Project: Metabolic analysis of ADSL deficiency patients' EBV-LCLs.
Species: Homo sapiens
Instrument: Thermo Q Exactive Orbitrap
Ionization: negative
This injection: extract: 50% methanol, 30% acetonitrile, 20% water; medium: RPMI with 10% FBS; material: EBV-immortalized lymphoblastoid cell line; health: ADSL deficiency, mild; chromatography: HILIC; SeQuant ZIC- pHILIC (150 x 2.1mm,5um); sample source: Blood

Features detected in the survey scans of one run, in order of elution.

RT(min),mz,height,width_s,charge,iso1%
11.19,152.927,5.8e4,11,-,-
11.19,219.088,5.7e4,26,-,-
11.19,218.035,5.5e4,9,-,-
11.19,186.077,5.3e4,7,-,-
11.21,115.040,5.1e5,71,-,-
11.21,131.046,3.6e5,13,-,-
11.21,104.035,2.6e5,10,-,-
11.21,131.035,2.2e5,21,-,-
11.21,322.037,9.7e4,16,-,-
11.21,306.034,9.6e4,11,-,-
11.21,230.018,5.6e4,11,-,-
11.21,269.140,5.4e4,50,-,-
11.21,166.027,4.8e4,10,-,-
11.23,76.970,4.5e5,11,-,-
11.23,118.051,2.5e5,16,-,-
11.23,125.900,2.4e5,13,-,-
11.23,154.062,1.9e5,15,-,-
11.23,193.072,1.4e5,77,-,-
11.23,135.030,1.4e5,67,-,-
11.23,372.006,6.9e4,15,-,-
11.23,184.038,5.8e4,13,-,-
11.23,173.118,5.4e4,16,-,-
11.23,225.077,5.4e4,21,-,-
11.23,271.119,4.8e4,15,-,-
11.25,393.988,6.8e4,16,-,-
11.25,382.101,6.3e4,8,-,-
11.25,343.064,6.1e4,13,-,-
11.27,87.009,3.3e5,59,-,-
11.27,304.061,1.2e5,18,-,-
11.27,183.103,5.7e4,63,-,-
11.29,249.171,8.9e4,49,-,-
11.29,411.091,5.2e4,13,-,-
11.29,167.035,4.8e4,33,-,-
11.29,259.082,4.8e4,21,-,-
11.29,172.062,4.7e4,39,-,-
11.31,95.980,6.8e5,97,-,-
11.31,190.018,5.0e5,13,-,-
11.31,334.126,4.0e5,9,1,13
11.31,206.047,8.6e4,31,-,-
11.31,102.020,5.6e4,34,-,-
11.31,145.087,5.4e4,38,-,-
11.31,227.129,5.2e4,25,-,-
11.31,260.129,5.0e4,40,-,-
11.31,219.207,4.7e4,14,-,-
11.31,297.244,4.7e4,20,-,-
11.33,319.126,5.1e5,10,1,10
11.33,300.049,4.6e5,11,-,-
11.33,96.977,4.6e5,43,-,-
11.33,404.105,3.6e5,10,-,-
11.33,164.035,2.2e5,73,-,-
11.33,236.078,1.4e5,13,-,-
11.33,363.092,9.6e4,11,-,-
11.33,181.072,6.8e4,21,-,-
11.33,283.079,6.2e4,16,-,-
11.33,241.108,4.8e4,23,-,-
11.33,283.155,4.8e4,51,-,-
11.33,421.036,4.7e4,5,-,-
11.35,109.030,5.8e4,61,-,-
11.35,423.034,5.2e4,6,-,-
11.35,377.086,4.7e4,6,-,-
11.38,98.025,5.1e5,169,-,-
11.38,94.993,1.0e5,6,-,-
11.38,187.997,5.8e4,5,-,-
11.38,313.130,5.0e4,19,-,-
11.38,154.051,4.8e4,53,-,-
11.38,266.741,4.7e4,14,-,-
11.40,154.947,7.0e5,28,-,-
11.40,76.970,4.2e5,29,-,-
11.40,297.135,5.0e4,47,-,-
11.40,171.078,5.0e4,24,-,-
11.42,171.006,2.8e5,11,-,-
11.42,155.947,7.6e4,20,-,-
11.42,158.944,5.7e4,26,-,-
11.42,123.045,4.7e4,62,-,-
11.44,173.957,5.5e5,26,1,14
11.44,174.955,3.6e5,46,-,-
11.44,274.105,3.0e5,10,1,17
11.44,229.083,8.4e4,13,-,-
11.44,328.880,7.9e4,20,-,-
11.46,73.030,5.5e5,19,-,-
11.46,193.035,2.6e5,19,-,-
11.46,140.919,1.5e5,26,-,-
11.46,272.922,6.9e4,13,-,-
11.46,234.922,6.4e4,24,-,-
11.46,196.903,5.8e4,15,-,-
11.46,183.066,5.5e4,24,-,-
11.48,253.050,1.6e5,8,-,-
11.48,142.917,1.5e5,28,-,-
11.48,250.037,6.5e4,29,-,-
11.48,224.916,5.8e4,21,-,-
11.48,134.973,5.0e4,24,-,-
11.48,160.849,4.9e4,14,-,-
11.50,99.009,2.2e5,25,-,-
11.50,178.815,1.7e5,24,-,-
11.50,252.884,1.4e5,18,-,-
11.50,313.931,1.3e5,18,-,-
11.50,176.817,1.2e5,20,-,-
11.50,96.985,1.2e5,82,-,-
11.50,262.908,1.0e5,21,-,-
11.50,180.813,8.8e4,13,-,-
